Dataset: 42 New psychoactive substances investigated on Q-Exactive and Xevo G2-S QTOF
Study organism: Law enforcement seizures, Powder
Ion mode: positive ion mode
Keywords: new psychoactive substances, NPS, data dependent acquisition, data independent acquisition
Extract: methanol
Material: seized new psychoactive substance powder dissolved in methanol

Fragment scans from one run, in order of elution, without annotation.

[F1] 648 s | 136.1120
66.0622   2, 71.0306   22, 72.0293   3, 80.0356   5, 85.0506   2, 91.0560   2, 109.0775   2, 120.0458   2, 121.0902   2, 136.1142   100

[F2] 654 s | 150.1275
86.9935   8, 89.0603   22, 100.0248   17, 105.0038   10, 118.0352   8, 128.0193   43, 134.0602   6, 146.0298   12, 148.1141   5, 150.1277   100

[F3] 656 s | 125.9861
124.0778   14, 124.0871   100

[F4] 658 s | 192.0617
82.0145   6, 86.9944   7, 100.0249   17, 105.0038   7, 110.0105   14, 128.0195   100, 129.0223   16, 130.0186   11, 146.0300   24, 151.0355   9

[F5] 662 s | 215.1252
69.0713   4, 81.0710   4, 84.9611   6, 88.0770   6, 92.9506   5, 93.0710   4, 111.0451   6, 135.1184   5, 155.0719   5, 215.1255   100

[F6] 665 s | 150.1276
86.9942   3, 89.0603   16, 100.0248   11, 105.0049   5, 118.0355   5, 128.0194   24, 129.0218   3, 146.0319   7, 148.1140   4, 150.1278   100

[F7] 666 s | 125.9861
124.0872   100

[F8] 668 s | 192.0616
86.9933   11, 100.0249   24, 105.0037   13, 110.0104   13, 118.0367   8, 128.0195   100, 129.0222   15, 130.0186   11, 146.0299   23, 151.0354   12

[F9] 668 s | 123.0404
56.9658   26, 79.0187   95, 79.0555   48, 83.0619   58, 88.0237   100, 106.0664   25

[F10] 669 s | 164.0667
59.0504   6, 82.0153   19, 87.0450   4, 100.0249   100, 101.0264   7, 102.0234   7, 118.0352   34, 124.0885   25, 141.0522   6, 162.1277   48

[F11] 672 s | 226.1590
90.9773   100, 117.9815   15, 119.9765   8, 158.9663   8, 161.9715   7, 163.9675   8, 226.1592   67

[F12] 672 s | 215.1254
80.9491   5, 84.9611   5, 88.0771   9, 92.1189   5, 173.0829   8, 174.0619   5, 181.1241   5, 213.1464   7, 213.2363   23, 215.1257   100

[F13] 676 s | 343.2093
61.9464   6, 85.9916   5, 89.0610   10, 119.9734   5, 133.0871   8, 154.0692   5, 175.0524   7, 240.2352   25, 343.2091   100

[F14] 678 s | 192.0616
82.0146   11, 86.9934   14, 100.0249   23, 105.0037   10, 110.0104   15, 128.0195   100, 129.0204   16, 130.0186   11, 146.0300   21, 151.0353   16

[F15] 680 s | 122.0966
122.0967   100

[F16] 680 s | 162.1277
67.9972   3, 100.0198   3, 100.0257   14, 114.9015   3, 118.0365   4, 146.0855   6, 162.1278   100

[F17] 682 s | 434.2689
92.1163   4, 112.1125   100, 113.1169   7, 145.0650   66, 146.0696   5, 175.0755   36, 247.1607   4, 434.2693   85

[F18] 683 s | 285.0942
253.0685   49, 267.0880   8, 268.0656   6, 268.0916   100, 268.2657   5, 269.0988   20, 285.0947   54

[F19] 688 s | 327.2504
92.1179   18, 95.0505   12, 98.9848   91, 103.0808   5, 174.9935   15, 176.9786   6, 293.2144   9, 319.7729   5, 327.2512   100

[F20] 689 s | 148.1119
64.9281   22, 105.9554   8, 123.9645   100, 148.1121   31

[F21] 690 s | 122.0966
122.0966   100

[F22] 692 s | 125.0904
83.0619   24, 123.0932   100, 123.1014   62, 125.0909   46

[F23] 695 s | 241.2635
69.0712   6, 81.0712   8, 90.9778   10, 92.1186   7, 165.1787   6, 168.0644   7, 241.2639   100

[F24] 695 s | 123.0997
83.0619   22, 123.1012   100

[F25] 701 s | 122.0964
83.0618   1, 122.0968   100

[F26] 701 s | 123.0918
83.0619   16, 123.0933   100

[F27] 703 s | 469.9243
89.0613   65, 90.9772   54, 129.9877   100, 133.0860   40, 158.9660   15, 197.9776   14, 226.9551   22, 239.1486   69, 265.9626   45, 346.4120   6

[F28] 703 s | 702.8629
90.9772   100, 92.1170   8, 158.9644   48, 193.7999   5, 213.1764   4, 226.9516   77, 294.9446   6, 344.6849   4, 362.9335   20, 430.9191   6

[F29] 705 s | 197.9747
62.9826   11, 74.0972   29, 90.9773   100, 100.0762   11, 129.9893   7

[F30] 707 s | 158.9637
72.0816   14, 90.9772   100

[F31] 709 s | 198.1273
62.9831   7, 74.0972   18, 90.9773   100, 100.0763   7, 129.9893   5, 198.1279   61

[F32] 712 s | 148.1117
64.9281   23, 105.9541   7, 123.9646   100, 148.1121   52

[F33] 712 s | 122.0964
122.0967   100

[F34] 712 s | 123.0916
83.0610   17, 123.0932   100

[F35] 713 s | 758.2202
73.0476   38, 91.0580   100, 149.0450   19, 167.0556   61, 225.0431   29, 239.0952   29, 299.0618   89, 300.0622   20, 344.9762   21, 359.0289   31

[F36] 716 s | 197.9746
62.9830   6, 74.0972   25, 90.9773   100, 100.0763   9, 129.9893   7

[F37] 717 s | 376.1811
69.0706   17, 145.0396   21, 163.0523   13, 177.0484   11, 213.1057   38, 214.1088   9, 233.1089   24, 251.1192   100, 252.1268   17, 297.2402   18

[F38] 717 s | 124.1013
83.0619   7, 122.0967   100

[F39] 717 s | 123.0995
83.0611   44, 92.1175   7, 123.1012   100

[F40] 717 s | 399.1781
57.0711   4, 69.0460   10, 95.0175   11, 142.9397   4, 296.2950   100, 297.2974   26, 310.3139   4, 397.3245   25, 399.1786   24

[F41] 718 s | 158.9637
72.0822   17, 90.9772   100, 114.0925   5

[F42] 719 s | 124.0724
83.0618   6, 122.0966   100

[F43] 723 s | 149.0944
67.0298   100, 107.0607   8, 108.0686   33, 149.0946   6

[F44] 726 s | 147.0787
67.0298   100, 105.0451   5, 107.0608   8, 108.0685   48, 147.0788   8

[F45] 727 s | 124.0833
82.0532   98, 83.0565   6, 83.0610   12, 124.0871   100

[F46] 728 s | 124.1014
82.0532   100, 83.0565   5, 83.0610   16, 84.0563   5

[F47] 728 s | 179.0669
68.0502   4, 95.0609   24, 120.0557   4, 137.0822   100, 138.0866   6

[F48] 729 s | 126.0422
82.0540   4, 83.0570   7, 83.0618   21, 84.0563   35, 124.0871   100

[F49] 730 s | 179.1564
68.0503   5, 95.0609   22, 120.0560   5, 137.0822   100, 138.0862   8
